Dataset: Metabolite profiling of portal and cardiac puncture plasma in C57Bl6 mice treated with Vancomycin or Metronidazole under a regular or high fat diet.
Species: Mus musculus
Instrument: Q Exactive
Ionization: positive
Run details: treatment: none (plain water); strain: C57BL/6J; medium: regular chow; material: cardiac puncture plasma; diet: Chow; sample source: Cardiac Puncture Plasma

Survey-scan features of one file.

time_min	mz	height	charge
7.71	780.632	1.9e5	-
7.71	626.687	9.9e5	-
7.71	210.881	4.1e5	-
7.71	546.724	3.6e5	-
7.71	694.674	3.3e5	-
7.71	275.875	3.1e5	-
7.71	464.733	2.6e5	-
7.71	630.684	1.8e5	-
7.72	560.290	8.1e5	1
7.72	79.989	3.4e5	-
7.72	612.711	2.6e5	-
7.72	730.243	1.6e6	1
7.72	726.212	6.3e5	1
7.72	548.369	4.4e5	1
7.73	642.252	1.9e6	1
7.73	586.324	3.9e5	-
7.73	798.229	1.7e5	-
7.74	702.212	3.1e5	-
7.74	506.356	2.2e5	1
7.74	618.252	9.2e5	1
7.74	630.309	8.6e5	1
7.74	130.122	4.6e5	-
7.74	130.085	3.4e5	-
7.74	131.090	2.4e5	-
7.74	710.237	1.8e5	-
7.74	104.110	1.7e5	-
7.74	666.252	7.5e5	-
7.74	254.159	2.0e5	-
7.74	232.118	1.8e5	-
7.75	86.096	1.3e6	-
7.75	184.072	5.2e5	-
7.75	714.269	4.5e5	1
7.75	363.897	3.4e5	-
7.75	750.211	1.9e5	-
7.75	584.309	1.9e6	1
7.75	330.109	3.0e5	-
7.75	261.926	2.4e5	-
7.75	207.205	2.3e5	-
7.76	279.936	5.1e5	-
7.76	347.923	2.9e5	-
7.76	667.255	2.8e5	-
7.76	585.292	2.2e5	-
7.76	223.971	5.4e5	-
7.76	728.228	2.1e5	-
7.77	130.049	5.2e5	-
7.77	158.921	2.5e5	-
7.77	102.054	1.2e6	1
7.77	644.268	1.0e6	1
7.77	566.317	8.0e5	1
7.77	548.358	2.8e5	-
7.77	247.127	2.7e5	-
7.77	263.963	2.6e5	-
7.78	628.294	6.5e5	1
7.78	584.287	3.1e5	-
7.78	207.997	2.9e5	-
7.78	712.253	2.0e5	-
7.78	556.276	1.9e5	-
7.78	180.002	1.4e6	1
7.78	104.070	4.2e5	-
7.78	130.586	2.0e5	-
7.78	548.308	1.4e6	1
7.78	164.028	2.7e5	-
7.78	650.278	2.5e5	-
7.79	580.275	6.5e5	1
7.79	532.277	3.4e5	1
7.79	532.334	3.1e5	1
7.79	81.017	3.1e5	-
7.79	282.117	2.7e5	-
7.79	154.096	2.2e5	-
7.80	106.049	1.9e6	-
7.80	150.112	5.0e5	-
7.80	562.304	3.7e5	-
7.80	316.209	1.7e5	-
7.81	626.277	5.5e5	1
7.81	232.118	1.7e5	-
7.81	246.168	1.3e6	-
7.81	86.096	9.0e5	-
7.81	181.960	4.7e5	-
7.81	315.098	1.9e5	-
7.81	564.301	1.7e5	-
7.82	610.304	2.4e5	-
7.82	165.987	5.6e5	-
7.82	134.080	1.9e5	-
7.82	603.281	1.8e5	-
7.83	86.096	1.2e6	-
7.83	118.085	1.4e6	1
7.83	508.337	8.1e5	-
7.83	130.082	2.6e5	-
7.83	128.106	2.3e5	-
7.84	247.171	2.6e5	-
7.84	423.272	2.5e5	-
7.84	478.326	5.1e5	-
7.84	88.039	4.7e5	-
7.84	500.348	2.9e5	-
7.84	159.979	1.7e5	-
7.85	502.328	2.9e5	-
7.85	509.340	2.7e5	-
7.86	124.082	7.9e5	-
7.86	150.013	3.2e5	-
7.86	599.435	2.5e5	-
